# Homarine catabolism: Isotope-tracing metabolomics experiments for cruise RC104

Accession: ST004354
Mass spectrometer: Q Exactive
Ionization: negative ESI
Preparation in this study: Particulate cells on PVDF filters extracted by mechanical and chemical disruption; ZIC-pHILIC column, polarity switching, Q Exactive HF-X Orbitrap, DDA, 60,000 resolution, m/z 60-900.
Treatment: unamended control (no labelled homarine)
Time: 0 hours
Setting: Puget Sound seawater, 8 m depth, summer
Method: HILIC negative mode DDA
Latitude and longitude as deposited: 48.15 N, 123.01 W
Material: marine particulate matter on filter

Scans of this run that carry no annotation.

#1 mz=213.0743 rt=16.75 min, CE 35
{63.9612, 9} {64.9690, 22}
{65.9684, 2} {92.0493, 3}
{93.0527, 3} {136.0427, 2}
{137.0463, 2} {141.0005, 4}
{142.0041, 5} {147.0998, 8}
{149.1155, 12} {156.0114, 2}
{157.0151, 2} {213.0779, 100}

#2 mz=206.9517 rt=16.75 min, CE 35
{74.9924, 1} {132.9832, 7}
{206.9517, 100}

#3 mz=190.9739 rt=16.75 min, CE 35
{74.9925, 1} {76.9901, 1}
{81.0445, 1} {90.9701, 3}
{108.0555, 1} {132.9832, 2}
{134.9808, 1} {150.9584, 3}
{164.9386, 8} {190.9741, 100}

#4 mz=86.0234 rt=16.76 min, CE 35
{57.1769, 7} {66.5182, 8}
{68.7563, 8} {75.7766, 9}
{79.1416, 7} {79.2592, 7}
{79.4091, 7} {79.9036, 8}
{86.0235, 100}

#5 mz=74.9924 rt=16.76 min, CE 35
{74.9925, 100}

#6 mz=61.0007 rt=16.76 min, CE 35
{60.9918, 100}

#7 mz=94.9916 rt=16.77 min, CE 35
{68.0130, 1} {76.9688, 100}
{94.9917, 19}

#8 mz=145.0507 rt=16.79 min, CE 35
{52.0182, 4} {60.9428, 5}
{65.0132, 5} {68.9687, 4}
{77.0131, 15} {79.0611, 4}
{100.9246, 15} {101.0592, 4}
{118.0399, 100} {145.0508, 50}

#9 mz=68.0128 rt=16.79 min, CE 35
{50.0024, 36} {65.9973, 2}
{68.0129, 100}

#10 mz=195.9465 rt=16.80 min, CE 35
{64.9230, 19} {74.9925, 100}
{100.0303, 18} {132.9835, 42}
{136.9389, 40} {137.9398, 44}
{142.0399, 35} {169.0511, 75}
{169.9673, 37} {172.9762, 27}
{182.9574, 52} {195.9471, 77}

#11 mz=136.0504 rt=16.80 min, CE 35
{65.9973, 12} {67.0288, 22}
{77.0133, 13} {78.9577, 33}
{81.0445, 16} {95.0238, 24}
{96.0316, 35} {103.9138, 12}
{106.0398, 21} {109.0395, 37}
{118.0398, 40} {136.0507, 100}

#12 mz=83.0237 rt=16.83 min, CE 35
{56.0003, 1} {65.0132, 2}
{68.0003, 1} {83.0238, 100}

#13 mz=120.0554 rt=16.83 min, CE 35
{61.9870, 2} {65.0132, 5}
{65.9972, 1} {69.0364, 1}
{69.0879, 1} {70.0137, 1}
{79.0289, 4} {81.9984, 1}
{93.0081, 1} {94.9918, 3}
{120.0555, 100}

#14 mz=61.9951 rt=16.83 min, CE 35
{60.9919, 1} {61.9871, 100}
{61.9952, 35}

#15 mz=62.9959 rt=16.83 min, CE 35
{62.9961, 100}

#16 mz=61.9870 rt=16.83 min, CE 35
{61.9871, 100} {61.9952, 35}

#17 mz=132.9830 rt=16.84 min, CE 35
{65.0132, 2} {74.9925, 9}
{91.0289, 2} {92.0240, 1}
{92.0323, 1} {93.0001, 4}
{105.0446, 1} {106.0398, 2}
{132.9832, 100}

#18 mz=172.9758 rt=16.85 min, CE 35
{65.0132, 6} {67.0289, 3}
{74.9925, 54} {90.9701, 18}
{91.0288, 4} {119.0238, 5}
{132.0556, 11} {132.9832, 100}
{133.9840, 3} {146.0350, 10}
{146.0715, 3} {154.9465, 10}
{154.9587, 11} {172.9759, 89}

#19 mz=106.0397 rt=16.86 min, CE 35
{59.9952, 1} {64.0180, 11}
{65.0133, 15} {79.0289, 1}
{106.0398, 100}

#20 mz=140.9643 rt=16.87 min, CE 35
{63.9612, 5} {74.9925, 100}
{99.0552, 1} {114.0084, 1}
{140.9642, 2}

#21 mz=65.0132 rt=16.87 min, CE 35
{64.0054, 2} {64.9690, 1}
{65.0132, 100}

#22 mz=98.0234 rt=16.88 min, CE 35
{70.0286, 4} {98.0235, 100}

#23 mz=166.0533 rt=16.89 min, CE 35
{65.0131, 2} {74.9925, 1}
{79.9561, 47} {80.9639, 4}
{81.0444, 3} {82.0287, 2}
{82.0398, 5} {90.0081, 2}
{97.0395, 4} {121.0398, 2}
{124.0506, 7} {124.0869, 1}
{139.0501, 2} {166.0535, 100}

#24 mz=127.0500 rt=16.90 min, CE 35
{58.0287, 33} {68.9531, 38}
{69.0700, 33} {85.0394, 100}
{127.0501, 55}

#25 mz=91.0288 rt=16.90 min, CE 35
{50.0024, 25} {59.9660, 4}
{64.0180, 5} {74.9894, 46}
{91.0289, 100}

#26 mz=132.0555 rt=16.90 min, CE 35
{50.0024, 6} {58.0285, 3}
{64.0180, 10} {65.0132, 18}
{67.0289, 70} {74.9925, 19}
{77.0131, 3} {81.0445, 17}
{90.0165, 3} {91.0289, 100}
{92.9964, 3} {93.0000, 9}
{105.0445, 34} {132.0555, 94}

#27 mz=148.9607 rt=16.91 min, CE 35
{65.9973, 1} {74.9925, 60}
{75.9932, 1} {90.9702, 1}
{106.0399, 2} {122.0347, 1}
{148.9608, 100}

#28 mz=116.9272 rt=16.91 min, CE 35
{73.0282, 3} {76.9899, 1}
{90.0085, 6} {99.9245, 19}
{116.9273, 100}

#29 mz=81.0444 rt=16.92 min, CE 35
{64.0180, 4} {65.0132, 18}
{72.9330, 1} {81.0445, 100}

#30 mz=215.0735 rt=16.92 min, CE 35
{65.9570, 11} {66.9648, 24}
{92.0493, 3} {93.0527, 4}
{138.0387, 3} {142.9964, 4}
{143.9997, 5} {144.0080, 5}
{147.0998, 9} {148.9608, 24}
{149.1154, 14} {174.9403, 7}
{192.9510, 4} {215.0735, 100}
